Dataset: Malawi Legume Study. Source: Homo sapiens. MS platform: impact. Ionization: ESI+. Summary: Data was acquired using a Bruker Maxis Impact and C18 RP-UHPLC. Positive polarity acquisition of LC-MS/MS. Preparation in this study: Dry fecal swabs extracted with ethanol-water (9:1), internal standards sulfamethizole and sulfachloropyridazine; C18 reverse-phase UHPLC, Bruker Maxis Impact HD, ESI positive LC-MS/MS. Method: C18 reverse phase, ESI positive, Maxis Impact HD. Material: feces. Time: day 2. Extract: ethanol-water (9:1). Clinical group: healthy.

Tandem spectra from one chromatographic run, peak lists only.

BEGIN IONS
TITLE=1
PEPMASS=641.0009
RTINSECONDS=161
185.952 186
207.953 311
208.963 158
248.946 164
288.934 164
293.784 158
333.010 169
436.331 175
442.348 191
496.736 175
504.686 175
520.008 202
521.012 158
531.715 213
602.028 999
603.037 300
622.215 207
640.999 852
END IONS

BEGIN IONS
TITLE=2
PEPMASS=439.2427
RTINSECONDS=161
119.047 81
146.166 71
147.044 999
148.049 72
203.120 56
204.101 691
205.108 77
221.131 89
265.088 51
275.175 253
276.187 74
292.171 56
292.204 571
293.197 125
339.219 64
343.074 63
387.142 58
439.243 510
END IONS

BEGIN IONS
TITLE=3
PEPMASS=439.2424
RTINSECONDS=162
91.055 52
119.047 100
146.158 37
147.044 999
148.046 85
204.101 721
204.159 40
205.106 86
206.103 42
221.131 144
257.189 38
274.190 85
275.175 156
292.204 666
293.208 184
331.223 42
374.262 45
439.242 588
END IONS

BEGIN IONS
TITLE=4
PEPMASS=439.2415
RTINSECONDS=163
95.076 46
119.050 147
147.044 999
148.048 93
201.053 97
204.102 484
205.107 90
221.131 96
256.060 104
274.187 131
275.175 209
276.175 48
292.202 611
293.201 120
323.096 131
421.209 56
422.143 61
439.244 426
END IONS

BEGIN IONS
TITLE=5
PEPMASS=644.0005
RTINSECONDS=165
107.035 146
181.129 155
212.912 146
229.122 141
266.937 133
267.918 181
287.944 146
290.999 141
393.957 146
405.904 137
465.976 172
540.006 181
582.021 256
602.026 760
603.023 203
637.957 203
641.002 999
641.505 424
END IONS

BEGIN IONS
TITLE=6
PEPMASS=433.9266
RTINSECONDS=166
110.074 37
119.046 65
147.044 999
204.103 474
218.119 63
218.995 33
221.134 30
274.161 29
274.193 30
275.179 139
292.202 370
293.204 30
318.738 30
364.208 32
368.179 29
410.661 30
423.987 30
432.266 30
END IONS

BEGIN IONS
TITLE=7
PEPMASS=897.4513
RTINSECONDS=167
204.097 84
207.070 149
373.928 93
436.736 121
438.230 93
439.272 99
460.222 999
461.227 270
465.183 81
478.109 87
520.949 99
537.385 99
546.968 112
553.095 93
564.606 93
579.037 99
677.014 90
791.562 93
END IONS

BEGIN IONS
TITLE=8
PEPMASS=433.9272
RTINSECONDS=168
119.047 238
140.987 40
147.044 999
178.062 42
204.103 594
211.145 64
218.118 112
219.139 43
221.130 68
229.078 45
274.193 66
275.171 166
291.167 49
292.200 405
352.994 43
383.115 45
411.175 47
428.184 40
END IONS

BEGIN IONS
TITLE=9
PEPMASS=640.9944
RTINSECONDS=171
168.065 317
204.092 263
247.938 185
302.120 197
311.948 192
325.123 203
326.145 185
359.270 174
366.142 544
489.092 245
495.972 174
518.001 197
556.372 227
593.857 245
602.026 999
603.025 233
612.971 192
617.268 180
END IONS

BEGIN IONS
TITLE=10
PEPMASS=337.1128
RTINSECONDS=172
86.072 282
120.081 999
125.100 282
126.024 347
133.086 250
183.167 293
199.077 261
209.079 261
210.042 304
223.107 597
233.163 347
239.922 239
255.118 250
264.057 271
307.172 282
310.957 261
314.174 358
319.170 271
END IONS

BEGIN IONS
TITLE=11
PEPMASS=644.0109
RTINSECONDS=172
145.029 48
145.961 31
189.017 30
205.961 32
289.936 30
328.997 38
366.114 36
482.786 42
492.134 37
517.985 31
562.010 52
564.323 34
577.696 44
582.024 34
602.023 110
604.801 33
641.005 202
644.008 999
END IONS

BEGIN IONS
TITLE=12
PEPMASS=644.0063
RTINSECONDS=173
75.043 19
246.919 30
313.948 19
425.975 22
467.671 20
474.481 18
497.013 23
527.983 20
553.527 19
602.025 105
602.089 26
603.026 40
622.013 22
638.965 25
641.005 149
641.334 18
641.507 64
644.010 999
END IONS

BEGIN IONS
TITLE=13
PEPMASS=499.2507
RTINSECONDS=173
145.028 247
146.166 93
177.053 999
178.056 123
233.130 58
234.113 424
240.049 71
249.184 56
275.154 56
281.142 58
281.206 58
304.204 93
322.212 538
323.214 96
385.182 56
397.101 69
400.149 73
430.398 75
END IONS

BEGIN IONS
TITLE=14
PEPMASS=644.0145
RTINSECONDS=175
187.105 19
230.979 20
306.906 19
320.905 21
371.040 18
455.976 18
490.198 25
491.966 19
527.311 21
571.252 24
588.635 21
602.022 124
623.344 19
641.000 168
641.507 66
642.008 24
642.239 21
644.010 999
END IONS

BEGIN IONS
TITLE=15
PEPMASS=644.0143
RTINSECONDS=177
87.060 31
254.921 26
255.042 22
291.956 20
313.205 29
393.971 34
431.052 21
474.883 22
527.788 24
542.009 32
561.255 27
602.021 76
605.039 29
622.018 23
641.003 287
641.501 71
642.305 24
644.014 999
END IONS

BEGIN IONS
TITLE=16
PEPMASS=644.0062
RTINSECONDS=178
129.106 33
210.918 31
298.992 32
337.107 32
355.106 34
478.014 32
485.161 34
509.163 31
521.996 39
538.006 31
601.081 46
602.031 155
613.672 39
640.641 41
641.001 201
641.495 128
642.007 73
644.012 999
END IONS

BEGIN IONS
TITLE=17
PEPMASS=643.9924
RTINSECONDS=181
187.039 250
209.195 195
250.032 207
255.121 201
269.985 183
324.225 189
450.106 201
531.741 201
541.023 195
576.662 183
578.076 207
582.019 353
601.968 238
602.020 701
603.034 195
641.005 999
641.337 219
641.515 445
END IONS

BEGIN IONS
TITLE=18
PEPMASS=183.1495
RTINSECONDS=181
84.958 37
85.063 46
97.967 104
111.067 44
113.964 188
115.979 60
123.087 109
127.020 70
131.973 56
141.961 118
154.988 51
156.139 999
157.033 58
159.972 371
179.109 44
180.018 60
181.102 79
183.146 723
END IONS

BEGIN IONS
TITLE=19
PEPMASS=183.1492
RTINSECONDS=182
85.962 81
97.968 193
113.963 98
116.967 79
131.974 60
133.983 71
139.012 71
141.961 106
143.939 57
154.131 62
156.137 999
156.204 92
159.973 285
160.992 65
161.101 117
167.001 71
176.978 57
183.147 736
END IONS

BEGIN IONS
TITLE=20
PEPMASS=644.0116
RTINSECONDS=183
173.009 56
202.076 49
338.126 62
418.243 67
426.946 72
466.067 58
489.942 53
535.219 55
540.013 76
554.187 56
602.033 183
617.991 58
641.003 443
641.269 63
641.488 51
641.997 150
642.216 79
644.013 999
END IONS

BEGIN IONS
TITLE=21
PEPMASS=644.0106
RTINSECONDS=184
254.929 37
331.030 27
340.096 30
372.326 31
397.377 30
407.178 36
494.090 30
597.967 34
602.023 78
603.030 53
607.726 30
617.921 32
622.032 48
641.004 387
641.094 28
641.282 35
641.513 82
644.009 999
END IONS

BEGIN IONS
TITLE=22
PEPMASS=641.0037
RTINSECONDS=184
120.082 115
123.997 115
167.911 154
203.986 128
223.055 137
232.036 149
288.930 166
337.100 149
449.834 124
491.149 149
510.102 149
556.641 120
577.125 141
599.883 128
601.073 120
602.022 999
603.026 376
641.005 687
END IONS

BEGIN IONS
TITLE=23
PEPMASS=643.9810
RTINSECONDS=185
120.080 139
220.051 139
246.923 156
322.926 165
332.087 152
397.880 135
430.216 139
448.202 139
539.369 148
566.617 143
602.010 460
603.016 156
604.043 182
624.804 143
637.981 156
639.961 256
641.005 999
641.510 469
END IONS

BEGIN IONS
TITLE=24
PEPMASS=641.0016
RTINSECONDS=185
126.057 191
156.158 191
177.049 293
251.029 269
268.087 161
271.939 197
295.964 209
472.247 161
485.960 155
516.111 287
530.801 155
558.043 174
570.216 174
590.200 168
600.108 155
602.021 664
638.690 239
641.003 999
END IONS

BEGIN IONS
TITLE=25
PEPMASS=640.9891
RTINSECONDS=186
186.012 297
240.139 436
279.957 336
301.221 326
440.011 326
541.567 336
541.997 406
553.911 356
564.053 326
564.632 346
575.481 317
599.943 307
602.018 999
602.051 752
603.020 713
617.141 356
622.034 455
623.097 317
END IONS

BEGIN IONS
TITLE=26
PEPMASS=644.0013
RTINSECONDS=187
98.059 176
228.108 433
254.982 182
322.114 239
344.415 176
363.856 195
366.969 176
399.167 188
409.003 195
519.840 195
543.307 182
564.018 245
564.238 207
575.856 195
586.551 201
602.022 999
641.008 886
641.507 352
END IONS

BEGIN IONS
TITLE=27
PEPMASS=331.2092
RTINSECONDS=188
149.052 206
158.933 58
179.035 93
192.072 58
197.038 105
243.091 84
249.945 90
253.094 75
262.988 87
263.062 93
265.249 64
285.165 75
303.187 81
306.992 93
307.188 64
322.168 61
329.203 206
331.210 999
END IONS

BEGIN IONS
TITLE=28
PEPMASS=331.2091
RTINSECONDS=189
149.061 57
150.061 71
157.016 82
169.017 50
181.054 64
188.997 64
227.851 52
239.931 57
250.938 59
274.156 59
280.168 52
300.053 52
304.144 50
315.038 50
321.183 50
329.131 57
329.191 262
331.211 999
END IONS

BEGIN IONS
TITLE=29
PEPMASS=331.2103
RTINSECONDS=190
113.061 69
149.059 186
150.069 66
156.893 66
170.999 72
193.080 80
194.983 69
195.105 106
226.223 72
227.031 74
236.987 66
264.090 74
273.799 72
286.947 115
308.891 72
321.096 77
329.200 77
331.210 999
END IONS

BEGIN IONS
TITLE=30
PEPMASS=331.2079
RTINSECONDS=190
149.064 538
155.074 564
169.123 641
187.113 769
209.188 615
216.150 641
217.119 461
232.978 718
249.017 666
285.118 538
285.159 538
290.955 794
302.092 410
303.108 589
312.941 999
315.176 512
329.194 999
END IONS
